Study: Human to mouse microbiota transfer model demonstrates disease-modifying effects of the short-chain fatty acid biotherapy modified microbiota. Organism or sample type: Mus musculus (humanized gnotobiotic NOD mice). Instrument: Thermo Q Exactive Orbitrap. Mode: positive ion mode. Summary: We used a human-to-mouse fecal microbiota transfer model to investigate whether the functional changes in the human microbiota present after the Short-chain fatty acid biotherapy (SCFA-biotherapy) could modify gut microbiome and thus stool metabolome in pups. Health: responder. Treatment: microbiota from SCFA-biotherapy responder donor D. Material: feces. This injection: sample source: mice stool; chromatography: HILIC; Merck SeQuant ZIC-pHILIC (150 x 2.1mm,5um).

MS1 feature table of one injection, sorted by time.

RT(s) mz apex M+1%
196 637.561 1.2e6 66
197 463.380 5.0e6 43
197 346.276 3.1e6 24
197 464.411 1.7e6 40
197 446.372 1.7e6 -
197 806.570 1.6e6 -
197 425.378 1.5e6 -
197 444.351 1.2e6 -
198 379.239 2.4e6 33
198 479.374 2.3e6 -
198 784.585 1.9e6 43
198 447.348 1.8e6 -
198 151.076 1.7e6 -
198 450.395 1.5e6 -
198 385.348 1.1e6 -
199 780.551 1.3e6 74
200 445.369 5.3e6 -
200 497.324 2.4e6 40
200 383.332 1.4e6 -
200 447.383 1.3e6 44
200 414.323 1.3e6 -
200 585.475 1.2e6 -
201 736.590 5.3e6 49
201 427.358 5.0e6 35
201 422.328 4.6e6 46
201 496.312 2.6e6 -
201 460.345 2.6e6 -
201 435.348 1.5e6 -
202 413.379 3.1e6 36
202 165.091 2.4e6 -
202 404.286 1.6e6 -
202 452.374 1.6e6 -
202 759.572 1.5e6 -
202 191.107 1.3e6 -
203 466.390 4.0e6 -
203 511.303 2.4e6 35
203 425.267 1.3e6 -
203 575.468 1.2e6 -
203 513.319 1.1e6 43
204 377.268 5.5e6 -
204 362.270 5.5e6 21
204 357.301 4.1e6 28
204 371.299 3.5e6 -
204 264.241 2.7e6 -
204 411.363 2.4e6 36
204 401.342 2.1e6 36
204 339.290 1.7e6 -
204 338.342 1.5e6 -
204 311.238 1.2e6 -
204 425.307 1.1e6 -
205 394.295 4.6e6 26
205 469.293 3.9e6 -
205 431.353 2.4e6 40
205 461.365 2.0e6 -
205 409.331 1.7e6 -
205 417.337 1.6e6 -
206 300.262 3.6e6 -
206 467.277 3.4e6 28
206 364.286 1.7e6 -
206 425.342 1.5e6 -
206 732.559 1.4e6 -
206 493.294 2.8e6 -
206 849.474 2.7e6 48
206 485.288 2.7e6 35
206 573.403 2.3e6 36
206 397.216 1.9e6 -
207 403.285 5.5e6 -
207 455.278 3.3e6 30
207 396.312 3.3e6 35
207 459.348 2.7e6 -
207 343.228 2.3e6 -
207 301.217 2.2e6 -
207 443.353 1.9e6 -
207 733.577 1.7e6 -
207 203.144 1.7e6 -
207 467.393 1.3e6 -
207 696.543 1.3e6 -
207 559.388 1.1e6 -
207 344.280 1.1e6 -
208 245.227 3.3e6 25
208 946.529 2.5e6 -
208 462.361 1.7e6 -
208 298.274 1.5e6 -
208 836.659 1.3e6 -
208 402.172 1.3e6 -
208 470.296 1.3e6 -
209 354.273 4.1e6 -
209 282.252 2.2e6 -
209 379.285 2.2e6 -
209 537.286 1.9e6 -
209 391.322 1.5e6 -
209 347.260 1.1e6 -
210 380.190 3.7e6 24
210 441.302 1.6e6 -
210 325.294 1.3e6 -
211 411.195 4.6e6 27
211 317.288 3.6e6 -
211 378.266 3.0e6 -
211 380.153 2.1e6 -
211 441.337 1.8e6 -
211 366.174 1.7e6 -
211 477.358 1.3e6 -
211 405.301 1.3e6 -
211 259.206 1.2e6 -
212 388.307 3.9e6 39
212 401.267 2.5e6 -
212 329.250 2.5e6 -
212 326.306 1.5e6 -
212 533.006 1.4e6 -
212 392.281 1.3e6 -
212 382.205 1.1e6 -
212 644.513 1.1e6 -
212 496.367 1.1e6 -
212 149.133 1.1e6 -
213 695.308 3.7e6 50
213 597.329 3.3e6 43
213 415.212 3.2e6 -
213 271.227 3.0e6 -
213 488.276 2.5e6 23
213 199.170 2.1e6 -
213 371.279 2.1e6 -
213 746.465 2.0e6 -
213 325.238 1.9e6 -
213 518.330 1.8e6 -
213 474.302 1.7e6 61
213 947.531 1.5e6 -
213 364.343 1.1e6 -
214 296.231 5.5e6 -
214 311.222 4.4e6 -
214 319.304 2.6e6 -
214 526.315 2.3e6 -
214 265.253 2.0e6 -
214 660.506 1.9e6 -
214 494.386 1.1e6 -
215 328.250 3.8e6 -
215 393.286 3.6e6 -
215 288.254 2.1e6 -
215 301.275 2.0e6 -
215 380.281 1.6e6 -
215 365.269 1.5e6 -
215 459.628 1.4e6 -
215 335.259 1.3e6 -
215 476.341 1.3e6 -
215 427.247 1.3e6 -
215 586.431 1.1e6 -
215 680.426 2.5e6 -
215 443.318 1.6e6 -
215 280.264 1.4e6 -
215 642.498 1.3e6 -
215 251.201 1.1e6 -
215 591.463 1.1e6 -
215 572.400 1.1e6 -
216 294.215 1.7e6 -
216 363.253 1.3e6 -
216 436.307 1.2e6 -
217 384.185 3.3e6 -
217 533.342 2.5e6 33
217 386.291 2.4e6 36
217 545.336 2.1e6 43
217 418.297 1.7e6 -
217 417.298 1.6e6 -
218 331.267 1.9e6 -
218 503.655 1.8e6 -
218 746.966 1.5e6 50
218 255.233 1.4e6 -
218 296.259 1.3e6 -
218 259.191 1.3e6 -
219 399.197 3.1e6 -
219 636.400 2.0e6 -
219 433.242 1.9e6 -
219 414.215 1.9e6 -
219 492.299 1.7e6 -
219 812.504 1.3e6 66
219 297.207 1.3e6 -
220 275.201 3.0e6 -
220 369.263 2.3e6 -
220 418.167 1.9e6 -
220 423.362 1.9e6 43
220 658.914 1.8e6 -
220 525.309 1.6e6 -
220 123.117 1.5e6 -
220 325.216 1.4e6 -
220 390.322 1.3e6 -
220 314.241 1.2e6 -
220 542.407 1.2e6 -
220 161.133 1.2e6 -
220 790.992 1.1e6 -
221 261.222 3.4e6 -
221 379.173 2.3e6 -
221 488.980 1.6e6 -
221 439.323 1.2e6 -
221 267.196 1.2e6 -
221 615.339 1.1e6 -
222 410.164 5.1e6 -
222 236.113 4.6e6 -
222 333.283 2.9e6 -
222 334.297 2.8e6 -
222 768.477 1.7e6 -
222 367.248 1.7e6 -
222 361.238 1.6e6 -
